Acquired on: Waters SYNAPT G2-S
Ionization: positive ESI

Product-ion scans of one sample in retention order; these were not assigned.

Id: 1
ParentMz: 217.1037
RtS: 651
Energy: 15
peaks:
  68.0501: 341
  121.0826: 481
  143.0748: 308
  144.0808: 577
  145.0723: 289
  148.0834: 558
  150.0661: 539
  152.1239: 461
  156.1024: 904
  159.0880: 1000
  160.1099: 827
  161.0795: 827
  161.1105: 346
  162.0912: 808
  175.9951: 365
  176.0961: 289
  201.1111: 539
  217.1027: 423

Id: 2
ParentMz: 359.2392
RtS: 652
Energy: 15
peaks:
  55.0456: 185
  72.9405: 144
  85.0275: 221
  88.1162: 302
  90.9025: 149
  117.1107: 133
  120.0637: 133
  141.9567: 205
  144.8724: 133
  146.8731: 221
  151.9165: 139
  156.0002: 133
  167.8529: 139
  171.2232: 180
  177.8467: 159
  177.9859: 139
  181.8052: 144
  186.8678: 149
  195.9141: 139
  217.0030: 436
  227.0642: 169
  249.2621: 133
  255.3184: 282
  272.7142: 149
  283.0565: 190
  300.3163: 190
  308.9235: 169
  318.3018: 149
  318.7933: 195
  322.0127: 334
  327.9075: 185
  334.3721: 144
  334.7050: 185
  343.1045: 267
  354.1380: 133
  359.2409: 1000

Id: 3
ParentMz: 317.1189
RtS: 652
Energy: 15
peaks:
  73.9707: 316
  81.0624: 271
  107.8546: 220
  145.0777: 289
  151.8625: 385
  162.0934: 371
  166.8288: 578
  182.0976: 261
  186.1009: 273
  187.9948: 357
  200.8974: 357
  203.1324: 248
  215.0916: 357
  225.1756: 605
  229.0322: 344
  232.8014: 220
  233.1320: 206
  245.1508: 481
  250.1312: 357
  263.1398: 495
  266.7550: 261
  278.9354: 385
  279.0400: 248
  295.6853: 440
  296.9167: 536
  301.8288: 206
  313.9778: 193
  317.1180: 1000
  317.1229: 687

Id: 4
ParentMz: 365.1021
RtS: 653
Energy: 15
peaks:
  90.9777: 517
  155.1469: 751
  171.9461: 483
  198.0884: 896
  203.0521: 758
  225.1257: 517
  230.0719: 862
  242.1622: 1000
  265.1144: 655
  269.0854: 517
  277.1497: 552
  283.0419: 552
  289.0337: 552
  309.2057: 552

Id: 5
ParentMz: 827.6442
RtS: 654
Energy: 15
peaks:
  169.0482: 560
  203.9302: 227
  216.8292: 240
  266.1566: 280
  270.8563: 613
  318.8940: 307
  331.1005: 373
  374.1098: 227
  409.3526: 387
  434.7986: 347
  521.4005: 320
  522.8232: 507
  531.1707: 320
  535.6140: 427
  575.2936: 307
  576.0960: 267
  585.2172: 280
  606.5836: 413
  609.1362: 253
  618.6899: 427
  636.4943: 267
  642.9896: 293
  647.4973: 387
  648.5986: 360
  669.2607: 427
  675.3082: 1000
  691.0518: 227
  691.0667: 291
  721.4120: 373
  726.8092: 293
  770.4467: 280
  771.4416: 320
  782.4803: 547
  785.5095: 333
  786.3763: 267
  827.6509: 400

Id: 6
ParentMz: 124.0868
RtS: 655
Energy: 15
peaks:
  52.0106: 302
  56.9096: 244
  69.9768: 233
  70.9300: 314
  76.9606: 546
  78.0656: 256
  83.0594: 395
  88.0014: 230
  103.0702: 174
  105.0709: 395
  112.9023: 325
  114.9767: 244
  114.9833: 291
  115.0476: 256
  117.1012: 384
  124.0889: 1000

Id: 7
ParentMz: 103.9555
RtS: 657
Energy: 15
peaks:
  70.6665: 355
  98.7158: 1000

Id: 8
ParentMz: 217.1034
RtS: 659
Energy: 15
peaks:
  96.0438: 298
  115.0537: 318
  128.0612: 258
  134.0703: 303
  135.0640: 439
  137.0935: 1000
  141.0575: 530
  145.0910: 394
  147.0915: 227
  148.1100: 485
  149.0807: 318
  163.0883: 364
  174.9903: 348
  186.1128: 651
  190.1203: 333
  199.0955: 424
  201.0446: 212
  205.0016: 258
  214.1186: 409
  217.1042: 682

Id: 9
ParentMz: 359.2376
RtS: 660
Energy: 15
peaks:
  51.0314: 146
  95.0632: 132
  100.0204: 158
  103.9850: 167
  107.8904: 176
  128.9030: 150
  150.8319: 176
  156.8201: 128
  160.0878: 124
  161.8326: 158
  168.9730: 210
  180.0127: 312
  182.7990: 141
  182.9666: 343
  188.0160: 231
  189.2219: 184
  199.8394: 128
  201.7828: 128
  222.1652: 120
  269.3033: 124
  274.2581: 201
  280.3490: 154
  291.2666: 146
  301.1707: 167
  316.2596: 163
  317.1828: 128
  319.1944: 146
  321.2645: 163
  328.1273: 128
  328.3192: 124
  329.7461: 141
  334.6666: 158
  345.8496: 133
  351.9311: 150
  352.9851: 133
  359.2380: 1000

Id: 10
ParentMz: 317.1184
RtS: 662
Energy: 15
peaks:
  140.0307: 151
  150.1031: 470
  175.9384: 144
  213.0580: 265
  216.1079: 182
  225.8603: 212
  232.8100: 121
  302.1845: 136
  304.2105: 220
  317.1199: 1000

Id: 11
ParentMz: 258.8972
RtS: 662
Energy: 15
peaks:
  150.1143: 514
  161.0941: 784
  173.0832: 406
  174.0570: 406
  174.1051: 378
  175.1104: 406
  193.0907: 406
  230.1449: 1000
  246.0649: 406

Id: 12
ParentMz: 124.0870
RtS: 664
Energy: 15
peaks:
  53.0011: 287
  55.9032: 184
  71.0253: 506
  74.8900: 368
  76.9441: 230
  77.9697: 169
  81.0787: 184
  82.9525: 226
  82.9565: 172
  84.0589: 253
  87.9166: 172
  87.9592: 747
  88.8685: 264
  103.8646: 321
  106.0629: 747
  107.9671: 333
  108.8773: 286
  116.0394: 195
  124.0869: 1000

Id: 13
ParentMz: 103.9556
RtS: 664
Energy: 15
peaks:
  65.8622: 483
  66.2121: 1000

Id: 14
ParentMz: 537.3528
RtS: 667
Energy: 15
peaks:
  135.0056: 488
  182.0534: 464
  183.0547: 581
  191.0076: 1000
  205.9623: 442
  207.0272: 465
  208.0332: 325
  234.9614: 465
  268.8428: 372
  281.0490: 488
  284.0485: 512
  299.0637: 860
  320.8887: 349
  411.1338: 953

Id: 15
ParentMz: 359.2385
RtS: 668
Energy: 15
peaks:
  59.0149: 96
  71.8927: 96
  81.0341: 123
  113.0695: 87
  123.0553: 105
  147.0501: 117
  169.9900: 78
  177.0109: 78
  180.1007: 123
  182.0593: 99
  188.8162: 81
  200.0804: 162
  211.1611: 144
  211.1995: 105
  214.1197: 153
  215.1680: 102
  220.0808: 84
  222.8356: 111
  226.0183: 141
  246.3002: 87
  251.0436: 168
  253.7124: 84
  259.1208: 87
  293.7350: 105
  294.3599: 87
  298.9110: 96
  308.9143: 108
  319.1592: 111
  323.6536: 78
  332.1941: 84
  333.2038: 135
  343.4139: 138
  344.9408: 99
  347.1251: 108
  349.1073: 96
  359.2395: 1000

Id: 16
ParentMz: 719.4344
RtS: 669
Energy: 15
peaks:
  145.9345: 81
  287.7088: 72
  334.0170: 65
  354.7072: 55
  356.1975: 67
  375.9697: 74
  379.1222: 55
  406.3927: 85
  420.4907: 60
  430.1567: 81
  441.2117: 310
  442.2037: 128
  442.2158: 90
  446.1217: 60
  450.2616: 88
  458.0190: 72
  466.4643: 79
  484.7737: 79
  497.2770: 1000
  498.2762: 137
  498.2867: 67
  499.2877: 64
  516.2632: 106
  534.1782: 74
  536.2360: 74
  547.1171: 90
  567.1328: 106
  606.4570: 60
  611.1649: 55
  629.9059: 65
  635.1111: 60
  649.0210: 74
  665.3591: 65
  669.3622: 118
  693.9254: 62
  719.4340: 840

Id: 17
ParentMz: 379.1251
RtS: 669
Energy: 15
peaks:
  109.1009: 618
  152.1252: 956
  183.1192: 422
  195.0036: 556
  285.1074: 667
  334.0964: 578
  341.2076: 622
  349.7226: 400
  354.8008: 400
  361.7696: 489
  367.2106: 667
  375.2725: 1000
  376.1888: 400
  377.4056: 800

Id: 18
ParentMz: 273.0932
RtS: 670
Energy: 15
peaks:
  69.0930: 266
  93.0539: 531
  116.0522: 297
  120.0794: 1000
  133.0460: 281
  150.1004: 266
  159.0672: 391
  178.9981: 219
  184.1163: 375
  186.1008: 297
  188.1073: 531
  188.1428: 641
  191.1599: 312
  198.1016: 438
  204.1768: 688
  213.1107: 312
  216.1347: 311
  230.1627: 266
  231.1105: 562
  260.1810: 281

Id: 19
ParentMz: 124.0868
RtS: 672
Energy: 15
peaks:
  50.9865: 227
  59.9783: 212
  67.9988: 333
  68.9555: 303
  68.9818: 347
  72.1030: 273
  72.9676: 273
  73.9259: 379
  78.1020: 242
  85.1068: 1000
  88.8996: 297
  96.9497: 273
  105.8789: 252
  114.9996: 348
  124.0866: 394

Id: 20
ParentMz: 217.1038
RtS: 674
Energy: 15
peaks:
  123.1026: 469
  128.0603: 1000
  129.0509: 372
  132.0798: 352
  136.0854: 293
  138.0174: 352
  155.0572: 391
  171.0934: 469
  173.0853: 293
  177.1128: 411
  201.1234: 450
  201.1424: 626

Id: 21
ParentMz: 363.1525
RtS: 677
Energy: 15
peaks:
  80.9552: 441
  132.0812: 574
  155.9812: 218
  163.0766: 309
  164.1057: 368
  169.0779: 265
  169.9970: 441
  182.9635: 379
  182.9682: 150
  183.0011: 290
  198.0240: 1000
  212.7887: 221
  226.0156: 393
  226.0215: 548
  227.0305: 485
  239.0252: 338
  241.0836: 603
  245.9455: 353
  270.1691: 515
  274.2102: 397
  279.0591: 353
  281.0582: 206
  325.7561: 206
  338.3025: 735
  345.1606: 279
  363.1496: 250

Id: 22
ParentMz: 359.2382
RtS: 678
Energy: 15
peaks:
  90.9764: 90
  123.0917: 141
  156.0401: 80
  182.9654: 108
  186.9132: 113
  198.0298: 203
  208.0553: 123
  212.0940: 66
  226.0199: 523
  226.9070: 123
  237.1566: 141
  279.0572: 156
  295.0560: 113
  302.1330: 66
  302.9313: 123
  331.0710: 151
  337.1544: 94
  342.3094: 85
  359.2365: 1000

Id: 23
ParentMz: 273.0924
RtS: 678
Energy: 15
peaks:
  59.0300: 219
  88.9098: 352
  94.0636: 507
  107.0605: 211
  117.0559: 197
  133.0876: 380
  146.0590: 296
  146.0956: 451
  156.0909: 225
  174.0803: 605
  174.2109: 704
  175.1205: 465
  189.0742: 239
  204.0600: 324
  207.0086: 268
  217.1510: 451
  219.0845: 1000
  238.0629: 282
  243.2467: 296
  254.1682: 268
  258.1954: 239

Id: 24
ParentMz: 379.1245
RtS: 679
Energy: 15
peaks:
  158.9363: 731
  159.0738: 539
  185.1255: 539
  237.0995: 654
  266.8879: 769
  299.0273: 577
  312.3205: 654
  324.0090: 769
  337.2113: 1000
  339.1920: 654
  345.6673: 808

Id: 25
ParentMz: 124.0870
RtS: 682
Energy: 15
peaks:
  83.0603: 300
  98.7924: 380
  106.0675: 540
  124.0869: 1000

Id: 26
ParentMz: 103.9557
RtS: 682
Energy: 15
peaks:
  85.2069: 1000

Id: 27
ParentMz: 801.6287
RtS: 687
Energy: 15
peaks:
  112.8949: 170
  149.0425: 177
  236.9642: 227
  430.9891: 135
  442.8077: 106
  462.7621: 184
  506.7504: 128
  519.4011: 113
  599.5157: 291
  621.4707: 128
  660.1626: 106
  668.6046: 113
  742.5563: 113
  743.4699: 106
  792.5769: 142
  793.5925: 177
  801.6268: 1000

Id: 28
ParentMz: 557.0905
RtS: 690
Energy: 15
peaks:
  90.9777: 49
  107.0854: 67
  175.2271: 101
  200.8684: 88
  203.9478: 98
  232.8113: 75
  281.7457: 130
  360.8738: 101
  372.1830: 62
  389.0925: 160
  423.9344: 49
  428.3970: 59
  457.2871: 59
  461.8318: 52
  467.5347: 85
  489.8118: 78
  490.1425: 68
  514.2253: 163
  515.1113: 55
  519.1809: 49
  527.1270: 85
  546.4667: 111
  550.3083: 101
  554.0793: 75
  557.0961: 1000

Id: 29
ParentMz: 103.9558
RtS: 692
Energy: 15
peaks:
  50.0324: 438
  50.9390: 225
  51.0345: 214
  55.9040: 348
  58.9092: 180
  59.9943: 471
  71.9718: 292
  74.9376: 191
  88.0998: 382
  88.9470: 157
  89.8672: 1000

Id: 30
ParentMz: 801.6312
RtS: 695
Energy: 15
peaks:
  112.8965: 148
  158.1175: 82
  242.9230: 83
  259.1720: 134
  276.8697: 83
  337.9280: 139
  355.0682: 157
  378.9002: 92
  422.8754: 120
  438.9194: 115
  538.4727: 65
  581.7458: 83
  582.8304: 157
  598.0356: 111
  607.4950: 139
  654.3167: 134
  676.5227: 69
  687.8762: 171
  710.1859: 97
  742.0919: 129
  742.4492: 102
  759.1039: 78
  801.6254: 586
  801.6397: 1000

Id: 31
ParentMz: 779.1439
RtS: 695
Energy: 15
peaks:
  67.0546: 368
  166.9492: 484
  184.0763: 601
  232.0694: 407
  234.9574: 601
  274.8668: 310
  392.7899: 329
  426.8805: 368
  477.7548: 368
  488.0559: 291
  521.4531: 291
  528.7476: 368
  549.3470: 465
  563.4980: 387
  597.4827: 827
  597.4994: 367
  598.4830: 949
  599.4894: 446
  644.1133: 678
  657.5234: 310
  705.2812: 271
  721.4477: 310
  721.4825: 368
  755.5518: 484
  779.1445: 1000

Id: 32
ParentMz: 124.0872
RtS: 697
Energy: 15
peaks:
  122.0815: 562
  124.0861: 1000
  124.0894: 690

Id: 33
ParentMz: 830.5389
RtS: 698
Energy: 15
peaks:
  310.2962: 104
  334.9158: 92
  364.6883: 66
  395.8946: 92
  400.8007: 70
  446.8300: 82
  462.9622: 82
  463.3149: 117
  503.5158: 152
  521.4252: 70
  524.3049: 101
  528.3246: 145
  531.6002: 82
  538.8711: 76
  549.3367: 73
  606.6965: 85
  611.0242: 73
  621.0036: 98
  646.5134: 82
  678.9055: 212
  731.3810: 85
  737.7510: 76
  767.6769: 126
  771.4359: 95
  771.4642: 1000
  771.5232: 167
  771.5717: 133
  772.4563: 201
  772.4785: 359
  773.4504: 92
  773.4664: 191
  773.4815: 88
  814.6064: 85
  816.5601: 130
  816.9468: 85
  830.5361: 645

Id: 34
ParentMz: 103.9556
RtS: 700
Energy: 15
peaks:
  50.9568: 445
  51.0480: 742
  59.9486: 475
  61.0833: 564
  62.9430: 1000
  63.0506: 702
  69.0569: 683
  69.9436: 704
  75.9418: 861
  77.0405: 491

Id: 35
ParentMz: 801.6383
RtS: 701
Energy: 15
peaks:
  156.0412: 118
  261.0448: 77
  273.0861: 83
  292.9296: 59
  304.8129: 77
  394.8789: 169
  441.4903: 62
  451.2621: 116
  454.7368: 68
  469.8702: 65
  475.7791: 118
  480.3286: 127
  483.1659: 65
  486.1686: 95
  499.1607: 74
  499.3654: 68
  538.4788: 136
  543.1302: 68
  559.6237: 59
  569.7241: 80
  574.3405: 65
  585.7280: 59
  601.6631: 77
  619.4510: 98
  632.0279: 65
  638.8435: 98
  652.3779: 86
  655.7313: 95
  679.8237: 71
  686.0122: 98
  688.5013: 118
  703.4475: 83
  719.3884: 104
  733.2545: 59
  735.2779: 95
  801.6338: 1000

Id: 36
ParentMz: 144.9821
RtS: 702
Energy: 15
peaks:
  62.9292: 431
  103.9557: 1000
  105.0444: 745
  105.9553: 352
  129.0702: 333

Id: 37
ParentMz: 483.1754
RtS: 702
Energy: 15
peaks:
  112.8954: 55
  178.1190: 72
  194.9622: 45
  256.1183: 42
  277.1048: 51
  277.8215: 42
  317.0427: 87
  347.1850: 102
  423.2972: 84
  434.8990: 78
  483.1783: 1000

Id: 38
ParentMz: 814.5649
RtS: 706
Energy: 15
peaks:
  122.9220: 59
  184.0670: 59
  332.1418: 69
  428.7373: 52
  453.9243: 61
  484.1896: 61
  486.4267: 71
  510.3307: 49
  536.1295: 54
  547.6709: 81
  552.3198: 66
  573.6418: 103
  585.1962: 57
  601.2183: 108
  609.5268: 160
  611.5401: 54
  631.4984: 606
  632.5078: 148
  632.5214: 157
  644.8672: 69
  646.0576: 162
  668.9773: 64
  681.7075: 98
  717.5171: 57
  721.7908: 86
  732.0759: 49
  739.4503: 59
  745.2524: 66
  755.4825: 684
  755.5134: 147
  756.4999: 436
  757.3031: 54
  757.4916: 84
  757.5072: 145
  781.0988: 52
  814.5626: 1000

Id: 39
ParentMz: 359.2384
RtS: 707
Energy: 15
peaks:
  126.0427: 71
  190.1615: 78
  198.0269: 261
  237.1130: 205
  244.1235: 63
  247.1702: 86
  253.2912: 142
  271.1477: 78
  279.0633: 56
  313.2025: 104
  324.2042: 71
  346.1813: 112
  359.2370: 1000

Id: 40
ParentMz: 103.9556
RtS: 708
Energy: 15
peaks:
  62.0136: 642
  74.8895: 689
  76.9565: 600
  77.9791: 1000
  82.8928: 530
  86.0421: 533
  89.0549: 689
  95.0022: 489
